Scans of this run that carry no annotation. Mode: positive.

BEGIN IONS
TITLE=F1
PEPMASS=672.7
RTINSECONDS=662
672.6 390
672.5 95
671.0 336
670.5 739
670.0 91
670.0 676
669.5 999
641.0 113
640.5 97
640.4 163
640.1 124
508.9 85
498.8 130
448.9 91
430.9 245
404.9 97
362.9 93
329.3 93
312.3 87
311.3 95
226.9 407
189.1 89
173.0 111
159.0 91
154.6 119
145.5 85
130.0 85
82.0 113
END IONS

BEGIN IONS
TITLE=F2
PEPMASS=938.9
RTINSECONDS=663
936.6 138
933.0 90
901.6 92
870.8 92
838.8 114
827.2 90
664.4 88
646.9 86
634.9 142
625.3 94
566.9 132
551.2 110
503.2 195
498.9 120
481.3 86
465.2 102
456.3 94
442.3 116
431.9 106
430.9 171
404.8 88
374.6 106
362.9 181
230.9 102
229.0 90
227.0 999
174.9 165
159.0 154
END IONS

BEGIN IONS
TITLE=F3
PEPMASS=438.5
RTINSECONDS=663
438.5 999
438.2 27
397.0 24
392.4 19
372.2 17
371.2 69
362.6 19
351.9 19
342.9 20
329.4 19
287.9 18
273.8 26
267.1 22
243.3 28
242.3 22
235.6 22
226.9 21
215.3 23
214.3 29
194.4 20
166.9 25
109.1 26
101.1 40
99.9 21
END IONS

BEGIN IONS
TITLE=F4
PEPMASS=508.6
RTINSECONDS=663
509.0 36
508.7 36
508.6 999
506.6 106
505.8 37
505.6 47
493.4 40
465.8 42
464.2 42
463.1 47
460.8 51
460.2 36
450.5 48
441.3 36
397.2 41
371.2 77
363.8 41
358.1 47
347.2 42
324.4 43
308.9 37
302.2 41
284.0 43
270.3 41
265.2 37
257.3 65
256.3 43
229.8 42
END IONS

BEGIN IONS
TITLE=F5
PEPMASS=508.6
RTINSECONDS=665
508.6 999
508.5 42
508.4 33
506.5 45
505.5 28
498.9 29
492.8 40
475.8 27
466.5 31
440.1 47
439.2 64
438.9 40
437.2 37
371.2 54
337.7 28
336.5 39
320.0 37
306.9 33
284.3 38
271.3 32
270.3 39
263.4 33
254.3 33
243.9 43
243.3 33
227.0 33
202.6 30
97.1 32
END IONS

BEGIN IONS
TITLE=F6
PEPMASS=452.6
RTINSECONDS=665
452.5 999
452.3 83
450.7 120
450.4 69
423.3 74
385.2 106
371.2 82
362.8 78
320.9 65
242.3 137
226.9 46
184.9 72
161.0 78
112.8 74
END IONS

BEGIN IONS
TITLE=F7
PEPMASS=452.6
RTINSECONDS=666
452.5 999
452.3 71
452.2 63
450.5 77
436.5 61
430.9 80
389.2 80
388.8 61
381.3 70
371.2 103
363.4 61
355.2 71
332.3 73
295.0 78
271.1 77
254.3 71
238.2 64
228.3 94
224.0 70
219.1 63
184.9 71
181.0 70
75.0 75
END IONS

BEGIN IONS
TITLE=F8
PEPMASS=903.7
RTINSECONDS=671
903.6 234
901.6 108
871.5 130
770.8 95
702.9 186
634.9 162
599.8 93
594.3 82
591.3 130
575.3 104
566.9 190
506.2 82
498.9 216
493.3 84
473.2 93
430.9 117
400.1 84
362.9 225
301.0 95
294.9 151
229.0 82
227.0 100
227.0 999
165.1 113
159.0 164
158.9 84
102.6 84
59.5 82
END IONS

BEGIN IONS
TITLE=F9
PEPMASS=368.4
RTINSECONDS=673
368.4 170
368.4 999
368.2 55
368.1 67
366.1 50
328.3 156
327.3 268
326.4 51
326.3 403
325.3 57
324.3 95
320.9 99
312.3 49
308.3 57
301.2 76
300.8 54
298.3 53
285.7 48
284.3 58
283.3 72
282.3 610
277.1 48
266.9 53
252.9 178
236.2 57
201.0 50
165.7 67
144.1 57
END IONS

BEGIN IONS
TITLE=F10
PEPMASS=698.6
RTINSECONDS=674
698.5 149
687.9 70
669.4 158
650.1 84
634.9 191
600.7 66
584.4 63
566.9 223
565.7 66
498.9 200
493.9 63
490.9 73
450.3 73
430.9 451
422.9 73
422.2 63
420.0 76
362.9 349
359.1 63
358.9 92
311.3 70
303.0 71
285.0 74
263.1 92
239.2 71
226.9 999
201.0 78
159.0 225
END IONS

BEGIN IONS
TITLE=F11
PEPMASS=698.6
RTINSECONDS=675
698.5 219
696.6 150
695.6 90
670.0 96
664.9 82
640.5 82
634.9 90
633.1 80
629.1 80
616.8 82
566.9 223
498.9 250
461.0 94
444.3 98
431.9 131
430.9 549
425.1 119
387.2 86
364.9 80
362.9 327
331.0 102
311.3 80
295.0 86
291.2 88
227.0 999
205.5 96
197.0 78
106.9 80
END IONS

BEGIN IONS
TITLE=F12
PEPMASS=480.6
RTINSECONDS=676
480.5 999
480.3 31
478.5 30
478.4 30
475.5 32
463.4 31
457.3 35
454.0 36
432.9 38
428.6 44
417.0 37
417.0 36
413.3 35
395.4 33
385.2 41
371.2 51
361.3 31
358.1 33
356.0 32
355.2 40
270.3 38
269.3 32
265.1 32
256.3 42
243.9 60
242.3 45
227.0 42
66.9 36
END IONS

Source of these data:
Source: Cyanobacteria
Acquired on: maXis
Preparation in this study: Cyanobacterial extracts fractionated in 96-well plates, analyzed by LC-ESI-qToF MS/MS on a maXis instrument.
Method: LC-ESI-qToF MS/MS, maXis
Study: Cyanobacteria
Accession: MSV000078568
